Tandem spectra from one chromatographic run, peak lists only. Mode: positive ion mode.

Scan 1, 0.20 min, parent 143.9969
78.9973:4 84.9599:100 97.0077:10 102.9703:12 120.0238:23 122.0193:47

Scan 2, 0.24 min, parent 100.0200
58.9538:18 58.9983:90 59.9990:5 77.0086:60 82.0140:100 83.0145:4 95.0190:11

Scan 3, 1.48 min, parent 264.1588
70.0658:5 104.0530:10 120.0808:82 181.9954:6 264.1594:100

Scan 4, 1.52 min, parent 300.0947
70.0655:12 136.0755:11 300.0945:100

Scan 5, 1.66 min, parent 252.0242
123.0914:5 207.0772:21 233.0932:27 252.0241:100

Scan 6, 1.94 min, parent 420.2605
65.9370:4 329.2322:20 331.2544:6 374.2574:29 375.2407:6 420.2609:100

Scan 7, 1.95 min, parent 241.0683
84.0811:7 177.1388:58 181.0474:7 205.1344:15 223.1443:100

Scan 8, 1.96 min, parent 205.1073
55.0547:4 141.0701:6 142.0780:21 144.1381:100 145.1015:4 145.1414:8 146.0595:4 159.1163:4 169.0644:4 170.0726:22 177.0466:24 178.0500:9 186.1496:5 187.0314:5

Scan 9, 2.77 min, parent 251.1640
81.0700:36 93.0700:27 95.0855:40 105.0699:19 107.0855:25 109.0648:30 133.1010:29 173.1325:19 175.1119:16 191.1426:24 193.1220:22 205.1586:23 233.1537:31 251.1627:100

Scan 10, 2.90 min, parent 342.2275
70.0655:62 84.0810:38 86.0966:21 97.0650:9 128.0708:10 130.0867:9 156.1024:23 241.0755:23 259.0855:29 264.1963:19 301.0966:29 319.1065:12 324.2161:64 342.2312:100

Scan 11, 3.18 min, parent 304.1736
124.0757:24 180.1019:100 181.1053:20

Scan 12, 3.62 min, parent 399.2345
72.0810:3 81.0700:2 84.0809:4 107.0489:2 107.0854:2 274.1070:4 337.2701:2 353.0707:4 354.0263:2 371.0805:3 381.1964:2 381.2578:4 385.1925:2 399.2354:100

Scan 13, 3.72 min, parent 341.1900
69.0704:3 70.0651:3 79.0543:3 81.0699:3 84.0807:3 86.0966:5 91.0539:3 93.0698:5 95.0854:3 107.0856:3 121.1010:4 123.0808:3 198.1488:3 341.1934:100

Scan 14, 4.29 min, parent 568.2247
393.2099:29 411.2206:64 412.2258:4 429.2311:49 430.2350:5 447.2421:48 465.2533:9 491.1779:8 509.1882:11 527.1986:100 528.2027:13 545.2062:19

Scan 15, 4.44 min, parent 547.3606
84.0809:4 87.0014:3 97.9019:3 101.1179:3 131.9516:3 182.9211:3 529.3539:4 547.3636:100

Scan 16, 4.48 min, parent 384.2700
67.0547:54 81.0702:84 93.0700:70 95.0858:100 109.1017:72 120.0452:52 121.1015:81 133.1013:63 147.1173:70 159.1176:80 183.1176:54 331.2277:80 339.2332:50 367.2299:78

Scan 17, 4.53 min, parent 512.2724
86.0963:5 137.0229:1 138.0520:6 189.0514:5 256.1315:8 283.1398:2 302.1360:24 369.2152:17 370.2171:2 397.2054:1 415.2199:33 512.2702:100

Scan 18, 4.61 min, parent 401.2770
81.0705:56 83.0855:43 95.0859:76 107.0855:46 109.1017:40 115.1174:46 121.1012:50 159.1180:55 319.2249:100 384.9539:43

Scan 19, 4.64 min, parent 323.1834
69.0704:7 71.0859:7 79.0543:7 81.0702:14 91.0542:7 93.0698:7 95.0860:8 104.0410:6 107.0858:6 110.0715:13 125.0959:10 135.1170:7 151.1120:6 323.1827:100

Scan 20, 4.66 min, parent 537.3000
79.0546:6 95.0850:9 104.1070:15 133.0861:8 152.8979:6 281.1631:8 327.1686:14 394.2527:9 440.2522:11 484.2755:8 537.3036:100

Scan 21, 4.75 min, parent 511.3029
58.0409:2 68.9420:2 81.0701:2 92.0786:2 105.0700:3 134.9285:2 393.2737:3 401.8388:2 492.9442:3 511.3043:100

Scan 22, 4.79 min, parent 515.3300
59.0495:11 104.1071:13 105.9564:5 107.0854:8 145.1011:6 154.1228:8 159.1174:6 173.1336:6 191.1435:6 199.1475:6 214.1460:8 326.2347:7 430.1431:6 515.3298:100

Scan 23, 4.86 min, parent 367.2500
53.0525:5 55.0547:6 65.8978:5 70.0648:4 72.0811:10 79.0546:9 81.0700:7 95.0856:11 107.0857:10 121.1011:8 185.1329:6 332.2929:8 332.3787:9 367.2454:100

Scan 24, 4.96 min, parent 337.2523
81.0703:18 95.0858:18 107.0860:9 171.1174:8 183.1170:9 209.1325:100 227.1434:44 247.1353:8 256.1402:27 265.1468:17 303.6705:15 306.1711:26 319.2424:67 337.2504:95

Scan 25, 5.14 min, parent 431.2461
81.0702:14 93.0700:20 107.0856:15 109.1010:12 135.1169:14 161.1324:15 196.9603:10 199.1471:12 217.0879:10 289.2151:17 291.2840:11 366.8214:11 413.2310:15 431.2463:100

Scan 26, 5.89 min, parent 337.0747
67.0546:6 81.0702:7 93.0701:7 95.0856:8 195.9018:8 209.1322:8 270.0392:7 319.2406:10 337.0742:100

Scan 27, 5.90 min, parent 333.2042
200.8581:10 333.2055:100

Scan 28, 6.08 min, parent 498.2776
51.8981:6 60.0804:5 88.0393:9 89.8933:6 313.2733:12 389.8213:7 445.8170:7 498.2724:100

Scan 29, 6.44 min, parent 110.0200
67.0546:5 77.9989:15 87.0041:100 96.0093:8

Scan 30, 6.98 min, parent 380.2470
321.2095:56 338.1841:7 339.2206:100 340.2234:7 357.2314:46

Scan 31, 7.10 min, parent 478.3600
51.9280:6 53.0026:6 73.0287:13 89.0598:15 98.8624:7 161.8127:7 326.8484:8 478.3614:100

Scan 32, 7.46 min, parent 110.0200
77.9989:19 87.0041:100 96.0093:8

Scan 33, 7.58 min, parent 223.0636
69.0701:6 81.0702:6 81.1080:5 84.0804:6 91.0572:6 95.0852:8 101.0577:6 135.1171:6 150.0912:5 196.9653:6 205.1963:7 209.0130:7 223.0632:100

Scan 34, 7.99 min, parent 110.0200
67.0545:5 77.9989:17 87.0041:100 88.0042:6 96.0093:8

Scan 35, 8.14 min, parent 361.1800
55.0152:4 76.9894:5 95.0852:5 359.1661:11 361.1830:100

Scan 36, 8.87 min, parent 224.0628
113.9637:6 134.1688:5 137.9640:9 153.9589:33 155.9748:100 156.9832:8 159.9460:7 174.9916:6 177.9563:45 200.9720:56

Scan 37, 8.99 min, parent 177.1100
70.9421:7 119.0493:12 131.9580:7 135.0663:8 135.9257:7 136.0217:12 136.0871:14 137.0944:8 141.0326:6 148.9897:6 153.9372:36 154.9744:9 177.1138:100

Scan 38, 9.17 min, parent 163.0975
55.9348:4 71.9294:4 72.9374:39 90.9477:16 113.9636:100 122.0713:6 131.9742:45 163.0978:42

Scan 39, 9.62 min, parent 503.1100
60.9127:5 73.0469:10 91.0575:27 149.0451:24 167.0555:43 239.0951:6 269.9037:5 270.1055:6 281.0514:11 299.0616:100 300.0627:8 344.9768:11 450.7795:5

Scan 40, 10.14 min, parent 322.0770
281.0517:12 283.0307:15 299.0615:100

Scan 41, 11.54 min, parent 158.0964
90.9766:16 102.0914:7 155.8632:4 158.0964:100

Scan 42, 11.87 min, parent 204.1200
72.9372:8 112.9667:18 113.9637:100 122.0714:4 130.9775:5 131.9742:37 154.9903:9

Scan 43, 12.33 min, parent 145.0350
62.9294:5 84.9598:28 97.0076:7 121.9661:24 122.0192:100

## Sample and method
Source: Mus musculus
Acquired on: Q Exactive
Study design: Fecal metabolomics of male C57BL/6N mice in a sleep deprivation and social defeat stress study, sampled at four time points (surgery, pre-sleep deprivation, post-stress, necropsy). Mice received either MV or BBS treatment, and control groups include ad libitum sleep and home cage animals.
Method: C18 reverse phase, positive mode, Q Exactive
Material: stool
Strain: C57BL/6N
Latitude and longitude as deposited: 42.06 N, 87.67 W
Sleep: sleep deprivation
Treatment: MV
Extract: methanol-water (1:1)
Time: surgery
Data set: ONR Primary - Stool
